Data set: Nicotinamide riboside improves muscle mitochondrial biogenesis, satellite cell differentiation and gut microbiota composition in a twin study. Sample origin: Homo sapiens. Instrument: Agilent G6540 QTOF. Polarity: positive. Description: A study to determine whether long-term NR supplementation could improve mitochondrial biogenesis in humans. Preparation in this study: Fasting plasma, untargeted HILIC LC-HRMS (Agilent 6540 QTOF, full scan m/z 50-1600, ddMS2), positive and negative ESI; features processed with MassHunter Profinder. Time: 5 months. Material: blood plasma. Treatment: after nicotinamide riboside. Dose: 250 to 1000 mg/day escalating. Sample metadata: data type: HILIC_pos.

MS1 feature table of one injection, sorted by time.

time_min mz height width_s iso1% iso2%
5.96 251.187 6.0e2 6 - -
5.97 350.326 1.3e3 108 - -
5.97 658.511 6.7e2 12 - -
5.97 156.112 5.6e2 9 - -
5.97 116.070 5.0e2 15 - -
5.97 195.184 4.7e2 25 - -
5.97 208.131 4.0e2 5 - -
5.98 171.076 9.1e2 15 - -
5.98 707.491 6.0e2 20 - -
5.98 111.056 5.7e2 7 - -
5.99 164.030 1.7e3 4 - -
5.99 538.535 5.8e2 4 - -
5.99 628.498 4.9e2 33 - -
5.99 453.397 4.6e2 23 - -
6.00 380.335 1.1e3 17 - -
6.00 197.090 5.7e2 4 - -
6.00 143.155 4.0e2 14 - -
6.01 139.123 1.2e3 10 - -
6.01 203.112 1.1e3 3 - -
6.01 176.106 8.3e2 6 - -
6.01 189.125 6.4e2 3 - -
6.01 664.459 6.2e2 15 - -
6.01 142.947 5.4e2 7 - -
6.01 157.133 5.0e2 24 - -
6.02 105.954 1.6e3 18 - -
6.02 139.049 4.3e2 6 - -
6.03 162.113 7.8e2 12 - -
6.03 203.064 4.9e2 37 - -
6.04 184.072 9.6e2 9 - -
6.04 383.398 8.3e2 15 - -
6.04 435.321 7.7e2 16 - -
6.04 565.566 6.0e2 29 - -
6.04 196.125 5.4e2 10 - -
6.05 244.129 1.3e3 2 - -
6.05 317.055 7.0e2 14 - -
6.05 541.450 4.6e2 3 - -
6.05 251.182 4.2e2 2 - -
6.05 209.133 3.7e2 6 - -
6.06 364.342 8.2e2 21 - -
6.06 384.347 8.2e2 30 - -
6.06 436.339 7.3e2 26 - -
6.06 675.674 4.5e2 5 - -
6.06 229.199 4.3e2 18 - -
6.07 210.160 5.7e2 18 - -
6.07 572.236 4.2e2 5 - -
6.08 227.174 9.7e2 17 - -
6.08 204.134 8.5e2 2 - -
6.08 383.394 7.4e2 5 - -
6.08 262.128 5.1e2 5 - -
6.08 197.128 4.1e2 7 - -
6.09 114.063 6.6e2 6 - -
6.09 125.986 5.4e2 6 - -
6.09 189.088 4.4e2 3 - -
6.09 428.384 4.4e2 10 - -
6.09 266.223 4.0e2 4 - -
6.11 193.142 9.4e2 5 - -
6.11 225.131 7.1e2 21 - -
6.11 167.013 6.2e2 16 - -
6.11 469.393 4.8e2 30 - -
6.12 132.102 1.5e3 27 - -
6.12 198.160 1.2e3 11 - -
6.12 394.165 8.1e2 17 - -
6.12 251.186 5.9e2 10 - -
6.12 223.216 4.1e2 6 - -
6.12 169.098 4.1e2 4 - -
6.13 367.150 1.3e3 3 - -
6.13 222.113 1.1e3 23 - -
6.13 435.326 5.6e2 7 - -
6.13 111.055 4.4e2 20 - -
6.13 557.444 4.0e2 8 - -
6.13 231.084 3.7e2 10 - -
6.14 187.056 8.3e2 7 - -
6.14 164.091 4.0e2 4 - -
6.15 180.087 8.5e2 12 - -
6.15 182.138 5.7e2 7 - -
6.15 363.310 4.2e2 18 - -
6.15 112.039 4.1e2 7 - -
6.15 285.297 3.8e2 12 - -
6.16 308.293 8.2e2 31 - -
6.16 276.197 6.6e2 15 - -
6.17 923.013 6.9e2 32 - -
6.17 358.091 5.6e2 9 - -
6.17 114.091 5.1e2 7 - -
6.17 584.467 4.0e2 6 - -
6.18 351.326 5.1e2 3 - -
6.18 182.985 5.0e2 17 - -
6.18 322.285 4.7e2 13 - -
6.19 272.232 7.5e2 15 - -
6.19 377.326 7.5e2 20 - -
6.20 436.342 9.2e2 6 - -
6.20 664.454 7.3e2 6 - -
6.20 242.224 4.4e2 8 - -
6.20 644.493 4.1e2 20 - -
6.20 134.966 4.0e2 9 - -
6.21 383.399 9.8e2 9 25 -
6.21 226.158 7.0e2 3 - -
6.21 89.060 5.2e2 21 - -
6.21 312.325 4.8e2 10 - -
6.21 80.948 4.0e2 7 - -
6.22 223.988 8.0e2 7 - -
6.22 395.356 7.7e2 32 - -
6.22 114.056 6.2e2 18 - -
6.23 122.054 8.2e2 27 - -
6.24 664.458 7.1e2 4 - -
6.24 413.266 6.6e2 21 - -
6.24 237.170 6.3e2 15 - -
6.24 251.183 5.1e2 11 - -
6.24 165.110 4.8e2 11 - -
6.24 279.162 4.3e2 10 - -
6.24 615.486 4.2e2 5 - -
6.24 283.177 3.8e2 12 - -
6.25 162.076 8.0e2 6 - -
6.25 244.192 6.2e2 13 - -
6.25 156.113 4.8e2 19 - -
6.25 708.506 4.8e2 26 - -
6.25 385.352 3.9e2 4 - -
6.25 126.109 3.7e2 4 - -
6.26 150.113 9.1e2 11 - -
6.26 227.174 7.9e2 5 - -
6.26 208.133 6.5e2 20 - -
6.26 336.325 5.4e2 5 - -
6.26 523.856 4.2e2 6 - -
6.26 139.049 4.0e2 7 - -
6.26 257.221 3.8e2 9 - -
6.26 155.117 3.7e2 11 - -
6.27 266.222 4.7e2 9 - -
6.27 124.039 4.0e2 9 - -
6.28 109.076 8.6e2 2 - -
6.30 359.092 1.5e3 4 - -
6.30 151.048 1.3e3 3 - -
6.30 369.047 1.2e3 4 - -
6.30 380.337 1.0e3 42 - -
6.30 643.270 4.4e2 6 - -
6.31 477.162 1.8e3 3 - -
6.31 492.126 1.6e3 2 33 -
6.31 488.134 1.4e3 2 - -
6.31 212.145 1.1e3 23 - -
6.31 809.522 1.0e3 3 62 -
6.31 499.142 8.8e2 3 - -
6.31 540.234 6.6e2 4 - -
6.31 527.143 5.8e2 4 - -
6.31 353.075 5.6e2 4 - -
6.31 196.150 5.5e2 7 - -
6.31 349.068 4.8e2 4 - -
6.31 336.315 4.7e2 7 - -
6.31 609.196 4.4e2 2 - -
6.31 646.087 3.9e2 2 - -
6.32 347.065 1.4e3 3 - -
6.32 152.033 1.4e3 3 - -
6.32 331.093 1.2e3 4 - -
6.32 572.239 4.0e2 3 - -
6.33 184.145 2.2e3 7 18 -
6.33 175.084 6.2e2 3 - -
6.33 546.025 5.8e2 3 - -
6.33 521.125 5.1e2 4 - -
6.33 425.366 4.0e2 10 - -
6.33 378.329 3.7e2 8 - -
6.34 272.236 6.2e2 5 - -
6.34 377.973 5.3e2 2 - -
6.34 145.077 5.0e2 3 - -
6.34 129.138 3.8e2 4 - -
6.35 171.150 5.0e2 6 - -
6.35 161.089 4.1e2 4 - -
6.35 585.476 3.8e2 9 - -
6.36 707.490 5.1e2 4 - -
6.36 469.395 4.3e2 4 - -
6.36 513.424 4.1e2 6 - -
6.36 181.132 4.0e2 5 - -
6.37 104.070 1.5e3 4 - -
6.37 190.120 1.5e3 3 - -
6.37 162.113 6.8e2 17 - -
6.37 199.128 5.4e2 7 - -
6.37 435.321 5.3e2 9 - -
6.37 162.127 3.9e2 5 - -
6.37 173.091 3.8e2 5 - -
6.38 123.055 5.1e2 10 - -
6.38 409.372 5.1e2 20 - -
6.39 383.398 9.2e2 15 - -
6.39 439.382 8.7e2 21 - -
6.39 436.340 6.9e2 7 - -
6.39 223.991 4.9e2 7 - -
6.39 170.129 4.7e2 9 - -
6.39 137.072 3.8e2 6 - -
6.40 223.988 4.8e2 10 - -
6.40 89.059 4.7e2 6 - -
6.41 500.047 9.8e2 2 - -
6.41 736.989 9.7e2 16 41 -
6.41 1081.991 7.0e2 13 - -
6.41 116.034 5.0e2 2 - -
6.41 497.425 4.6e2 15 - -
6.41 266.223 4.4e2 13 - -
6.41 389.974 4.0e2 4 - -
6.42 87.055 2.0e3 3 - -
6.42 478.063 1.9e3 3 - -
6.42 824.075 1.5e3 3 - -
6.42 823.069 8.3e2 3 - -
6.42 146.081 6.2e2 8 - -
6.42 312.325 5.9e2 17 - -
6.42 712.008 5.7e2 11 - -
6.42 378.321 5.4e2 4 - -
6.42 331.055 5.0e2 6 - -
6.42 138.059 4.3e2 9 - -
6.43 1061.016 2.1e3 9 49 -
6.43 1406.018 1.4e3 6 - -
6.43 150.076 8.0e2 2 - -
6.43 302.020 6.8e2 10 - -
6.43 1076.982 6.4e2 6 - -
6.43 152.118 5.0e2 24 - -
6.43 428.385 3.7e2 6 - -
6.44 345.022 2.1e3 10 - -
6.44 1036.029 1.6e3 5 - -
6.44 1435.954 8.9e2 6 137 -
6.44 1382.033 7.5e2 5 - -
6.44 689.019 5.9e2 4 - -
6.44 195.185 5.2e2 7 - -
6.44 1075.981 5.0e2 8 - -
6.44 285.298 4.8e2 17 - -
6.44 1427.999 4.6e2 5 74 -
6.44 730.982 4.0e2 5 - -
6.44 180.087 3.8e2 7 - -
6.44 875.514 3.8e2 5 127 -
6.45 1383.034 1.8e3 5 99 90
6.45 344.014 9.6e2 7 - -
6.45 1404.015 6.5e2 5 - -
6.45 325.200 5.3e2 7 - -
6.45 203.065 4.9e2 9 - -
6.45 235.094 4.6e2 6 - -
6.45 237.230 4.6e2 7 - -
6.45 1433.966 4.0e2 4 105 -
6.45 56.049 3.7e2 13 - -
6.45 746.946 3.7e2 6 - -
6.46 284.295 1.2e3 19 - -
6.46 1407.023 1.1e3 8 59 -
6.46 690.025 1.1e3 6 - -
6.46 1092.955 1.0e3 5 68 30
6.46 1091.950 7.8e2 7 - -
6.46 1058.009 7.0e2 8 - -
6.46 1035.025 6.3e2 8 - -
6.46 703.519 5.5e2 5 - -
6.46 367.005 4.3e2 8 - -
6.46 1083.994 4.3e2 7 - -
6.46 565.568 4.0e2 12 - -
6.46 185.125 3.7e2 7 - -
6.47 1436.960 1.2e3 7 - -
6.47 1405.017 1.2e3 7 - -
6.47 1080.988 6.7e2 9 - -
6.47 251.186 4.2e2 10 - -
6.47 243.135 4.2e2 6 - -
6.47 1233.021 4.1e2 4 - -
6.47 242.220 3.8e2 9 - -
6.48 1059.006 1.4e3 7 - -
6.48 786.956 7.5e2 8 - -
6.48 428.337 6.9e2 28 - -
6.48 311.123 5.4e2 2 - -
6.48 199.131 5.4e2 7 - -
6.48 162.075 5.0e2 9 - -
6.48 789.993 4.6e2 10 - -
6.48 167.154 4.5e2 7 - -
6.48 1063.012 4.2e2 7 - -
6.48 378.328 4.1e2 5 - -
6.49 713.000 9.8e2 10 - -
6.49 787.952 8.5e2 7 47 -
6.49 730.975 6.3e2 9 - -
6.49 565.564 6.0e2 18 - -
6.49 201.086 5.8e2 4 - -
6.49 232.016 5.5e2 5 - -
6.49 273.040 5.0e2 3 - -
6.49 1426.997 4.9e2 7 55 -
6.49 488.949 4.5e2 10 - -
6.49 311.312 4.2e2 7 - -
6.49 1457.937 3.7e2 7 - -
6.50 735.983 1.1e3 9 - -
6.50 600.468 6.4e2 24 - -
6.50 468.089 5.8e2 12 - -
6.50 679.511 4.0e2 17 - -
6.51 212.145 1.1e3 5 - -
6.51 527.437 6.7e2 15 - -
6.51 303.027 6.2e2 9 - -
6.51 145.077 5.4e2 6 - -
6.51 1103.969 4.1e2 10 - -
6.51 729.974 3.9e2 9 - -
6.52 382.993 5.4e2 17 - -
6.52 809.932 4.3e2 15 68 -
6.52 84.044 3.7e2 4 - -
6.53 493.063 8.9e2 2 - -
6.54 521.106 2.0e3 3 - -
6.54 867.112 1.1e3 3 - -
6.54 868.121 9.7e2 3 - -
6.54 115.086 8.2e2 5 - -
6.54 226.160 7.1e2 21 - -
6.54 133.098 5.6e2 9 - -
6.54 229.198 5.1e2 12 - -
6.54 103.050 4.6e2 16 - -
6.54 513.417 4.1e2 25 - -
6.55 113.071 1.7e3 3 - -
6.55 116.071 1.1e3 3 - -
6.55 487.947 1.1e3 16 - -
6.55 70.065 6.0e2 3 - -
6.55 141.066 5.6e2 9 - -
6.56 219.097 1.6e3 6 - -
6.56 142.097 5.8e2 13 - -
6.57 164.092 1.1e3 2 - -
6.57 381.987 8.7e2 5 - -
6.57 239.148 7.9e2 24 - -
6.57 111.055 5.9e2 6 - -
6.57 217.119 5.6e2 5 - -
6.57 199.127 4.7e2 4 - -
6.57 208.134 4.5e2 5 - -
6.57 157.133 4.1e2 5 - -
6.58 136.112 7.7e2 20 - -
6.58 146.082 6.5e2 5 - -
6.58 758.972 5.3e2 5 - -
6.58 425.369 5.1e2 13 - -
6.58 312.362 4.3e2 4 - -
6.58 333.299 4.1e2 18 - -
6.59 390.981 8.6e2 15 - -
6.59 114.055 7.2e2 14 - -
6.60 212.142 6.8e2 17 - -
6.60 367.003 5.3e2 4 - -
6.60 615.485 4.9e2 9 - -
6.60 114.065 4.7e2 14 - -
6.60 223.154 4.1e2 7 - -
6.61 389.973 9.9e2 13 - -
6.61 125.071 4.1e2 5 - -
6.61 123.055 4.1e2 9 - -
6.62 435.325 5.5e2 8 - -
6.62 758.968 3.9e2 7 - -
6.62 196.127 3.7e2 7 - -
6.62 317.056 3.7e2 7 - -
6.63 193.142 8.3e2 5 - -
6.63 768.940 4.3e2 11 - -
6.63 256.174 3.7e2 4 - -
6.66 195.185 4.4e2 8 - -
6.66 628.497 3.8e2 17 - -
6.67 724.981 5.7e2 12 - -
6.67 333.301 5.1e2 8 - -
6.67 277.202 4.0e2 4 - -
6.67 285.294 3.7e2 9 - -
6.68 395.357 9.3e2 11 - -
6.68 165.112 6.1e2 2 - -
6.68 111.092 4.9e2 6 - -
6.68 644.494 4.7e2 59 - -
6.68 145.077 4.3e2 9 - -
6.69 614.484 7.8e2 38 - -
6.69 223.989 5.8e2 20 - -
6.69 125.986 5.0e2 9 - -
6.69 420.998 4.8e2 7 - -
6.69 748.965 3.9e2 9 - -
6.70 112.039 4.8e2 6 - -
6.70 675.675 3.9e2 18 - -
6.70 747.967 3.7e2 6 - -
6.71 468.389 1.1e3 33 - -
6.71 227.172 6.8e2 4 - -
6.71 226.180 4.8e2 7 - -
6.72 439.384 6.1e2 8 - -
6.72 423.999 5.1e2 9 - -
6.72 571.460 4.5e2 27 - -
6.72 257.223 3.8e2 6 - -
6.73 189.087 1.0e3 5 - -
6.73 378.322 3.7e2 9 - -
6.74 227.176 8.2e2 6 - -
6.74 563.090 7.5e2 3 - -
6.74 585.072 6.3e2 5 - -
6.74 170.127 4.1e2 16 - -
6.74 358.094 4.1e2 12 - -
6.75 384.348 1.1e3 6 - -
6.75 382.379 9.9e2 18 - -
6.75 398.978 6.8e2 16 - -
6.75 114.055 5.8e2 21 - -
6.75 595.045 4.9e2 2 - -
6.75 272.232 4.5e2 14 - -
6.75 409.370 3.8e2 9 - -
6.76 419.998 1.1e3 15 - -
6.76 708.507 5.8e2 40 - -
6.76 251.184 4.8e2 17 - -
6.76 395.996 3.8e2 12 - -
6.77 584.472 6.5e2 23 - -
6.77 279.161 4.6e2 13 - -
6.77 171.150 4.3e2 17 - -
6.78 394.165 8.4e2 34 - -
6.78 746.962 7.7e2 12 - -
6.78 424.977 4.0e2 14 - -
6.79 244.191 8.5e2 38 - -
6.80 615.483 3.8e2 3 - -
6.81 421.999 5.5e2 18 - -
6.81 333.298 5.3e2 4 - -
6.81 165.112 4.1e2 5 - -
6.81 316.324 3.7e2 8 - -
6.82 540.447 8.0e2 46 - -
6.82 527.433 7.2e2 15 - -
6.82 421.001 4.6e2 8 - -
6.82 242.220 3.9e2 12 - -
6.82 354.337 3.7e2 5 - -
6.84 439.382 7.2e2 13 - -
6.84 565.568 6.6e2 19 - -
6.84 395.165 5.6e2 6 - -
6.84 90.935 5.0e2 10 - -
6.85 364.341 8.7e2 36 - -
6.85 453.397 4.4e2 23 - -
6.85 251.154 3.8e2 7 - -
